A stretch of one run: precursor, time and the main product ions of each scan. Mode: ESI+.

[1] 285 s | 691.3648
> 30 %	691.3610
5–30 %	71.0616, 184.0748, 413.2682
≤ 5 %	69.0433, 301.1417, 576.5189, 689.1382, 689.1956

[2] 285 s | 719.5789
> 30 %	184.0729, 719.5737
5–30 %	701.5674
≤ 5 %	99.0920, 124.9964, 301.1427, 311.2591, 441.2998, 465.3427, 659.2465, 717.2638

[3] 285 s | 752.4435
> 30 %	132.1386, 752.4421
5–30 %	184.0730, 734.5427
≤ 5 %	86.0984, 132.1177, 185.0757, 186.0776, 478.3340, 569.4375, 569.4697, 611.4864, 621.3182, 734.5084, 750.1763

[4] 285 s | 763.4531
> 30 %	143.1539
5–30 %	143.1176, 184.0737, 185.0761, 311.2582, 312.2596, 337.2735, 338.2801, 703.3019, 728.5003, 745.5667, 746.4802, 746.5111
≤ 5 %	340.2909, 574.4940, 578.5118, 621.3151, 621.4977, 622.4860, 622.5220, 643.3036, 745.5107, 745.5293

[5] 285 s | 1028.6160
> 30 %	621.3134, 638.3398
5–30 %	565.2462, 1028.6165
≤ 5 %	391.2880, 509.1884

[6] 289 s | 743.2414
> 30 %	743.2440
5–30 %	59.0630, 123.0871, 560.5013, 584.4675, 602.4768, 684.4908
≤ 5 %	184.0725, 185.0819, 684.4600, 726.4874

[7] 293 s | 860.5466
> 30 %	361.2750, 385.2751, 860.5562
5–30 %	825.5109, 843.5222
≤ 5 %	184.0707, 441.3033, 442.3052, 671.5065, 802.5954, 807.4901

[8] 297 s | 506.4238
> 30 %	88.1123, 506.4216
5–30 %	489.3211

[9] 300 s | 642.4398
> 30 %	625.4091, 642.4315
5–30 %	105.0713, 385.2965, 589.4498, 625.4476
≤ 5 %	505.3595, 582.2620, 589.5201

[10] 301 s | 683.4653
> 30 %	683.4665
5–30 %	59.0602, 623.3214
≤ 5 %	301.1345, 413.2699, 511.1915, 563.2704, 567.2755, 623.3435, 623.3674, 624.4586, 624.4963, 665.5305

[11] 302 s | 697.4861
> 30 %	514.4603, 638.4536
≤ 5 %	474.4668

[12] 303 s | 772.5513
> 30 %	772.5496
5–30 %	589.4809, 713.4755
≤ 5 %	184.0736, 313.2724, 714.5139, 754.5311

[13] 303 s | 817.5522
> 30 %	688.3977, 817.5516
5–30 %	219.1736, 470.2300, 526.2878, 632.3408, 744.4643, 800.5248
≤ 5 %	163.1103, 184.0724, 346.1771, 364.1852, 503.2866, 576.2721, 582.3541, 713.4882, 757.5386, 799.5836

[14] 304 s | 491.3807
> 30 %	491.3813
5–30 %	59.0622, 101.1051

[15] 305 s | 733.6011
> 30 %	675.5463
5–30 %	184.0730, 733.5983

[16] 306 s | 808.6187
> 30 %	623.5057, 750.5657, 808.6103
5–30 %	184.0711, 339.2835, 676.5585, 790.5537
≤ 5 %	337.2603, 339.3018, 496.3384, 649.5077, 649.5329, 667.5173, 697.5084, 697.5195, 749.4980, 790.4919, 790.5978

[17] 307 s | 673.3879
> 30 %	184.0720, 532.4505
5–30 %	185.0809, 441.2145, 614.4277, 655.5153, 671.3729

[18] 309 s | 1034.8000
> 30 %	697.5219
5–30 %	413.2610, 643.2828, 678.4943, 678.5269, 679.4960, 698.5176, 700.4843, 700.5133
≤ 5 %	514.4452, 638.4591, 644.2952

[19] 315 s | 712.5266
> 30 %	184.0727, 523.4748, 701.5709
5–30 %	507.4464, 529.4189, 540.4724, 571.4661, 653.4231, 664.4583, 664.4931, 677.5569, 695.4703
≤ 5 %	313.2748, 569.4855, 571.4409, 653.4548, 677.5265, 695.4944, 699.5286, 701.4800

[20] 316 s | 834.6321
> 30 %	776.5807
5–30 %	184.0710, 649.5140, 816.5345, 816.5740
≤ 5 %	649.5402, 761.4644, 771.4984

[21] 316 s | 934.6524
> 30 %	934.6429
5–30 %	527.3094, 637.3035, 693.3595, 731.4180, 749.4272
≤ 5 %	184.0642, 219.1808, 415.1783, 471.2358, 518.1583, 563.2186, 563.2499, 581.2211, 581.2496, 583.3553, 583.3760, 619.2802, 619.5034, 639.4273, 675.3367, 675.3689, 787.4830, 805.4856, 830.5643, 843.5328, 843.5731, 861.5753, 874.4831, 876.5825, 899.5889, 917.5831, 917.6212

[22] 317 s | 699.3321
> 30 %	516.4745, 640.4688
5–30 %	494.4960
≤ 5 %	146.9803, 184.0720, 558.4610

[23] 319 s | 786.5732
> 30 %	728.5253, 786.5707
5–30 %	184.0724, 627.5352, 645.5450
≤ 5 %	768.5558

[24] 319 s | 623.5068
> 30 %	623.5027
5–30 %	339.2851
≤ 5 %	131.0824, 415.1639, 417.1852, 511.1858, 588.4649

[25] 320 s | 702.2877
> 30 %	184.0730
5–30 %	185.0757, 677.5634, 699.5422
≤ 5 %	124.9998, 640.4738, 684.5534

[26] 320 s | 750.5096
> 30 %	750.5118
5–30 %	567.4384, 691.4340, 692.5272
≤ 5 %	146.9808, 184.0728, 545.4551

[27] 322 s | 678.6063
> 30 %	184.0728, 185.0760
≤ 5 %	124.9995, 676.3980

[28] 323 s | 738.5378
> 30 %	549.4899
5–30 %	555.4470, 597.4811, 679.4349, 721.5002
≤ 5 %	184.0711, 680.5629

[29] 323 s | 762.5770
> 30 %	704.5236, 762.5751
5–30 %	184.0726

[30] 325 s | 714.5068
> 30 %	714.5145
5–30 %	516.4818, 531.4425, 534.4904, 655.4399, 696.5442
≤ 5 %	146.9810, 184.0733, 250.2544, 262.2543, 509.4572, 552.4933, 573.4683, 704.5252, 705.5090, 705.5392, 706.5238, 707.5320

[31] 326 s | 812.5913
> 30 %	754.5436, 812.5874
5–30 %	184.0731, 623.5091
≤ 5 %	627.5298, 794.5722

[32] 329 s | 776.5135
> 30 %	281.0519, 341.0180, 355.0708, 371.1024, 429.0872, 445.1207, 503.1079, 593.4537, 717.4499, 718.5388, 741.1977
5–30 %	184.0730, 223.0636, 266.9995, 297.0826, 389.1159, 415.0388, 519.1382, 689.5557, 731.5540
≤ 5 %	146.9805, 147.0641, 207.0312, 221.0845, 326.9710, 571.4722, 730.5422

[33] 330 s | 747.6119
> 30 %	184.0725, 575.5033, 689.5631
≤ 5 %	311.2557, 339.2855, 562.5053, 729.5823, 730.5289, 730.5519, 740.5300, 742.5444

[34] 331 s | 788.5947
> 30 %	730.5413
5–30 %	184.0731, 788.5930

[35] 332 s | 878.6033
> 30 %	184.0730, 601.5205
5–30 %	861.5514
≤ 5 %	875.7693

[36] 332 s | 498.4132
> 30 %	165.0905, 211.0969, 463.3792, 498.4190
5–30 %	137.0929, 193.0869, 372.9604, 481.3905
≤ 5 %	147.0822, 149.0978, 242.2159

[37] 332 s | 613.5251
> 30 %	613.5256
5–30 %	281.0514, 283.2625, 355.0678, 356.0796, 578.4971, 596.1397, 596.4930
≤ 5 %	266.9977, 282.0530, 282.0696, 325.2715, 339.2862, 483.3934

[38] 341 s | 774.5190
> 30 %	184.0730, 589.5204, 633.4924
5–30 %	575.5045
≤ 5 %	522.3631, 602.5136, 756.5357

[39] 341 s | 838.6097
> 30 %	780.5553
5–30 %	184.0731, 653.5411, 838.6068
≤ 5 %	697.5131

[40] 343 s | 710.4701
> 30 %	569.4490, 710.4734
5–30 %	184.0669, 186.0775, 547.4604, 651.5125, 667.4498
≤ 5 %	120.9691, 164.0043, 185.0741, 264.2726, 527.5139, 530.5151, 667.4058, 667.4342, 680.9947

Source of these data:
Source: Homo sapiens
Study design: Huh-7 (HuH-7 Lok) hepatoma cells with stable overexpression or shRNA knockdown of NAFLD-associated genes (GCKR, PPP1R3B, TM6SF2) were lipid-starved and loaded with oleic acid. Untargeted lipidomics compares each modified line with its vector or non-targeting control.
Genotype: PPP1R3B overexpression
Material: cultured hepatoma cells
Medium: delipidated serum DMEM
Strain: HuH-7 Lok
Method: positive mode QTOF lipidomics
Treatment: oleic acid 200 uM
Time: 24 h
Study: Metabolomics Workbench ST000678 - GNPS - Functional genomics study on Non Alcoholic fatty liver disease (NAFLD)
